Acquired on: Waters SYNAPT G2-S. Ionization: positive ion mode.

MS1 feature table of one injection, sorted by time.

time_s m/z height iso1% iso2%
60 173.865 1.3e2 - -
60 179.912 1.2e2 - -
60 179.101 1.0e2 - -
61 214.915 4.8e2 - -
61 98.963 2.9e2 - -
61 429.247 2.5e2 - -
62 214.912 4.3e2 - -
62 131.924 3.0e2 - -
62 139.957 2.6e2 - -
62 82.006 2.4e2 - -
62 280.871 2.4e2 - -
62 101.933 1.4e2 - -
62 199.145 1.4e2 - -
62 133.921 1.4e2 - -
62 186.896 1.1e2 - -
62 152.973 9.6e1 - -
62 242.880 8.1e1 - -
65 114.959 2.8e2 - -
65 284.238 2.0e2 - -
65 156.957 1.7e2 - -
65 130.002 1.6e2 - -
65 275.887 1.5e2 - -
65 105.956 9.8e1 - -
65 277.881 8.0e1 - -
67 241.882 2.6e2 - -
67 138.958 1.5e2 - -
67 151.944 1.2e2 - -
68 183.108 4.0e2 - -
68 70.935 1.0e2 - -
69 140.954 2.2e2 - -
69 97.953 1.9e2 - -
69 116.926 1.3e2 - -
69 279.860 1.3e2 - -
70 182.023 1.5e2 - -
70 281.098 1.2e2 - -
73 124.950 2.1e2 - -
73 174.144 1.8e2 - -
73 140.989 1.3e2 - -
73 174.122 9.3e1 - -
73 347.827 8.3e1 - -
75 301.078 4.6e2 - -
75 184.989 3.4e2 - -
75 141.978 3.1e2 - -
75 140.963 2.9e2 - -
75 98.965 2.0e2 - -
75 223.903 1.9e2 - -
75 269.909 1.7e2 - -
75 219.055 1.2e2 - -
78 236.935 1.8e2 - -
78 170.093 1.7e2 - -
78 118.079 1.4e2 - -
79 365.109 2.6e2 - -
79 222.122 1.4e2 - -
80 141.927 1.6e2 - -
80 296.908 1.3e2 - -
80 317.050 1.1e2 - -
80 255.881 9.2e1 - -
81 78.978 2.4e2 - -
81 229.138 1.8e2 - -
81 204.109 1.5e2 - -
81 407.242 1.1e2 - -
81 96.964 1.0e2 - -
81 155.969 8.7e1 - -
83 149.017 2.9e2 - -
83 193.923 2.6e2 - -
83 279.864 2.0e2 - -
83 187.120 1.7e2 - -
84 99.962 2.9e2 - -
84 161.007 1.6e2 - -
85 240.883 1.6e2 - -
85 136.069 1.5e2 - -
86 391.269 2.4e2 - -
86 170.090 1.8e2 - -
86 120.005 1.5e2 - -
86 105.027 1.3e2 - -
86 124.965 1.2e2 - -
86 250.952 1.0e2 - -
88 133.923 3.3e2 - -
88 140.062 1.8e2 - -
88 140.957 1.7e2 - -
88 158.968 1.4e2 - -
88 383.266 1.1e2 - -
88 97.951 8.5e1 - -
90 144.985 1.5e2 - -
90 167.913 1.3e2 - -
90 222.955 1.2e2 - -
90 309.941 1.2e2 - -
90 328.877 1.1e2 - -
91 142.957 2.5e2 - -
91 91.048 1.5e2 - -
91 103.949 1.4e2 - -
93 312.326 3.0e2 - -
93 154.977 2.5e2 - -
93 152.974 1.4e2 - -
93 218.865 1.3e2 - -
93 135.075 1.3e2 - -
93 181.981 1.2e2 - -
94 209.924 4.4e2 - -
94 192.944 3.6e2 - -
94 173.074 2.9e2 - -
94 207.981 2.3e2 - -
94 197.124 2.0e2 - -
94 110.003 1.9e2 - -
94 182.024 1.4e2 - -
95 194.114 3.3e2 - -
95 98.963 3.2e2 - -
95 118.080 2.8e2 - -
95 125.979 2.5e2 - -
95 258.886 1.9e2 - -
95 189.936 1.1e2 - -
95 74.995 8.3e1 - -
96 173.925 3.0e2 - -
96 213.885 1.4e2 - -
96 131.922 1.2e2 - -
96 163.108 1.2e2 - -
96 269.912 9.8e1 - -
96 284.290 8.3e1 - -
96 147.073 8.0e1 - -
98 214.914 3.3e2 - -
98 219.933 2.7e2 - -
98 192.143 2.7e2 - -
98 112.960 1.4e2 - -
98 127.950 1.2e2 - -
98 247.891 1.0e2 - -
98 274.881 8.7e1 - -
98 168.993 7.3e1 - -
99 127.973 4.8e2 - -
99 413.275 2.4e2 - -
99 112.964 1.6e2 - -
99 293.110 1.2e2 - -
100 214.139 1.7e2 - -
101 166.955 2.9e2 - -
101 301.075 2.8e2 - -
101 139.957 1.9e2 - -
101 133.920 1.2e2 - -
101 182.186 1.1e2 - -
103 172.128 2.6e2 - -
103 112.949 2.5e2 - -
103 111.965 8.9e1 - -
104 199.144 1.4e2 - -
104 154.969 1.3e2 - -
104 168.950 1.2e2 - -
104 317.050 1.2e2 - -
105 156.957 1.7e2 - -
105 218.152 7.7e1 - -
107 241.882 2.3e2 - -
107 201.883 2.1e2 - -
107 98.965 1.8e2 - -
107 140.955 9.3e1 - -
108 194.114 3.5e2 - -
108 156.036 3.5e2 - -
108 192.944 3.0e2 - -
108 190.932 2.4e2 - -
108 140.964 2.0e2 - -
108 131.074 1.6e2 - -
109 172.972 1.5e2 - -
109 284.299 1.4e2 - -
110 312.324 2.6e2 - -
111 78.978 2.2e2 - -
111 177.121 1.6e2 - -
111 138.982 1.2e2 - -
113 192.153 2.8e2 - -
113 190.928 2.7e2 - -
113 429.253 2.5e2 - -
113 161.091 2.1e2 - -
113 144.976 2.0e2 - -
113 145.947 7.8e1 - -
115 183.108 4.8e2 - -
115 171.144 4.2e2 - -
115 126.965 3.8e2 - -
115 109.962 1.7e2 - -
115 384.270 1.6e2 - -
115 222.124 1.3e2 - -
115 214.135 1.2e2 - -
115 101.957 1.1e2 - -
115 286.892 7.4e1 - -
116 174.144 2.4e2 - -
116 100.925 1.8e2 - -
116 139.956 1.7e2 - -
117 95.966 3.3e2 - -
117 152.973 1.6e2 - -
117 240.882 1.5e2 - -
118 230.887 3.6e2 - -
118 367.267 1.2e2 - -
120 130.960 1.6e2 - -
120 241.879 1.4e2 - -
121 279.866 2.0e2 - -
121 138.966 1.9e2 - -
121 176.980 1.7e2 - -
121 281.099 1.4e2 - -
121 270.914 1.4e2 - -
121 116.022 1.0e2 - -
121 218.866 9.9e1 - -
122 114.959 2.4e2 - -
122 172.128 2.1e2 - -
122 204.112 2.0e2 - -
122 177.123 1.9e2 - -
122 199.177 1.2e2 - -
123 92.960 2.8e2 - -
123 131.944 1.5e2 - -
123 220.931 1.0e2 - -
124 184.989 3.8e2 - -
124 151.915 2.3e2 - -
124 194.950 1.7e2 - -
124 114.978 1.2e2 - -
124 138.999 6.9e1 - -
125 213.885 1.6e2 - -
125 98.962 1.6e2 - -
125 116.925 1.4e2 - -
125 182.027 9.3e1 - -
127 192.155 4.0e2 - -
127 131.923 3.0e2 - -
127 241.884 2.7e2 - -
127 141.929 1.6e2 - -
127 212.917 1.5e2 - -
127 219.053 1.1e2 - -
127 429.251 9.1e1 - -
129 192.935 2.3e2 - -
129 246.858 2.2e2 - -
129 130.002 2.2e2 - -
129 90.969 1.9e2 - -
130 168.948 1.2e2 - -
131 99.962 2.6e2 - -
131 219.932 1.8e2 - -
131 101.956 1.2e2 - -
131 93.968 1.1e2 - -
131 181.117 8.1e1 - -
132 166.955 2.8e2 - -
132 150.909 1.9e2 - -
132 182.129 1.7e2 - -
132 178.905 1.2e2 - -
132 145.029 1.1e2 - -
133 139.958 1.8e2 - -
133 192.140 7.2e1 - -
134 151.917 2.0e2 - -
134 122.053 1.6e2 - -
134 191.913 1.5e2 - -
134 115.001 1.2e2 - -
134 175.108 1.1e2 - -
135 140.961 4.4e2 - -
135 134.936 3.9e2 - -
135 301.075 3.2e2 - -
135 258.885 2.3e2 - -
135 280.870 2.0e2 - -
135 130.961 1.8e2 - -
135 180.943 1.4e2 - -
135 138.958 1.4e2 - -
136 268.909 3.7e2 - -
136 114.964 2.3e2 - -
136 135.986 1.6e2 - -
136 109.962 1.4e2 - -
136 160.958 1.4e2 - -
136 124.966 9.2e1 - -
136 162.930 9.2e1 - -
137 173.925 1.4e2 - -
137 140.952 1.2e2 - -
140 193.926 2.6e2 - -
140 116.023 2.2e2 - -
140 172.129 1.9e2 - -
140 166.952 1.7e2 - -
140 284.294 1.6e2 - -
140 127.949 1.3e2 - -
141 131.924 2.8e2 - -
141 86.011 1.4e2 - -
141 208.940 9.7e1 - -
142 191.142 3.7e2 - -
142 194.113 3.4e2 - -
142 301.079 2.8e2 - -
142 173.074 2.4e2 - -
142 272.879 2.0e2 - -
142 223.904 1.7e2 - -
143 158.968 2.4e2 - -
143 78.978 2.2e2 - -
143 177.943 2.1e2 - -
143 112.961 1.7e2 - -
143 96.966 1.5e2 - -
143 207.983 1.4e2 - -
143 262.858 1.2e2 - -
143 183.091 9.9e1 - -
144 126.966 2.3e2 - -
145 191.938 4.0e2 - -
145 102.007 2.3e2 - -
145 199.178 2.1e2 - -
145 274.878 6.9e1 - -
146 429.248 2.5e2 - -
146 142.958 2.4e2 - -
146 112.950 8.1e1 - -
147 137.958 3.6e2 - -
147 86.946 1.6e2 - -
147 184.883 1.3e2 - -
148 197.124 2.5e2 - -
148 179.059 2.0e2 - -
148 281.050 1.1e2 - -
148 114.966 8.1e1 - -
148 138.982 7.3e1 - -
149 131.076 1.5e2 - -
149 219.054 1.5e2 - -
150 140.994 2.1e2 - -
150 209.978 2.3e2 - -
150 120.005 1.6e2 - -
150 192.142 1.2e2 - -
150 162.931 1.2e2 - -
153 262.860 7.9e1 - -
153 199.175 2.3e2 - -
153 241.884 2.0e2 - -
153 236.936 1.8e2 - -
153 163.034 1.3e2 - -
153 367.264 8.7e1 - -
154 104.002 4.7e2 - -
154 127.973 4.2e2 - -
154 92.958 1.7e2 - -
154 177.123 1.4e2 - -
154 195.997 1.3e2 - -
154 140.062 9.8e1 - -
155 136.915 2.1e2 - -
155 161.090 2.0e2 - -
155 160.959 9.7e1 - -
156 138.958 1.5e2 - -
156 190.928 1.3e2 - -
156 182.130 1.1e2 - -
157 241.880 2.5e2 - -
157 135.075 1.7e2 - -
157 138.963 1.5e2 - -
157 194.949 1.3e2 - -
157 258.886 1.2e2 - -
157 187.122 1.1e2 - -
157 116.022 1.1e2 - -
157 196.900 6.4e1 - -
158 197.122 1.8e2 - -
158 156.072 1.2e2 - -
159 95.967 3.5e2 - -
159 181.103 2.3e2 - -
159 126.981 2.1e2 - -
159 118.080 1.6e2 - -
159 92.993 1.5e2 - -
159 184.882 1.2e2 - -
159 141.928 7.7e1 - -
159 144.976 7.4e1 - -
160 413.274 2.6e2 - -
160 142.954 2.6e2 - -
160 246.862 1.6e2 - -
160 193.923 1.2e2 - -
161 166.952 2.3e2 - -
161 149.018 2.2e2 - -
161 284.292 1.4e2 - -
161 103.949 1.2e2 - -
161 284.233 1.2e2 - -
161 100.068 7.3e1 - -
162 200.141 4.7e2 - -
162 116.969 3.1e2 - -
162 114.963 2.1e2 - -
162 218.924 1.9e2 - -
162 177.941 1.8e2 - -
162 280.870 1.0e2 - -
162 131.944 8.9e1 - -
165 122.054 2.1e2 - -
165 192.936 2.0e2 - -
165 174.121 1.5e2 - -
165 208.941 6.9e1 - -
167 192.945 2.4e2 - -
167 70.935 2.0e2 - -
167 140.991 1.3e2 - -
167 163.106 1.2e2 - -
167 179.985 1.1e2 - -
167 214.916 3.6e2 - -
167 171.145 3.5e2 - -
167 138.983 1.5e2 - -
167 407.240 1.2e2 - -
168 214.138 2.6e2 - -
168 98.961 1.8e2 - -
168 140.953 1.6e2 - -
168 93.967 1.2e2 - -
169 176.980 2.2e2 - -
169 101.957 1.4e2 - -
170 284.238 2.2e2 - -
170 135.073 2.0e2 - -
170 127.950 1.6e2 - -
170 142.960 1.5e2 - -
170 229.137 1.4e2 - -
170 124.950 1.3e2 - -
171 102.006 4.0e2 - -
171 197.125 2.0e2 - -
171 285.300 1.3e2 - -
171 92.959 1.2e2 - -
171 182.981 1.2e2 - -
172 312.326 3.5e2 - -
172 141.976 2.5e2 - -
172 154.982 2.2e2 - -
172 181.928 2.0e2 - -
172 88.007 1.6e2 - -
172 209.976 1.2e2 - -
172 135.985 9.4e1 - -
173 94.957 2.3e2 - -
173 383.262 1.7e2 - -
173 152.974 1.6e2 - -
174 195.908 3.5e2 - -
174 194.115 3.1e2 - -
174 156.957 2.4e2 - -
174 177.122 2.2e2 - -
174 284.295 1.9e2 - -
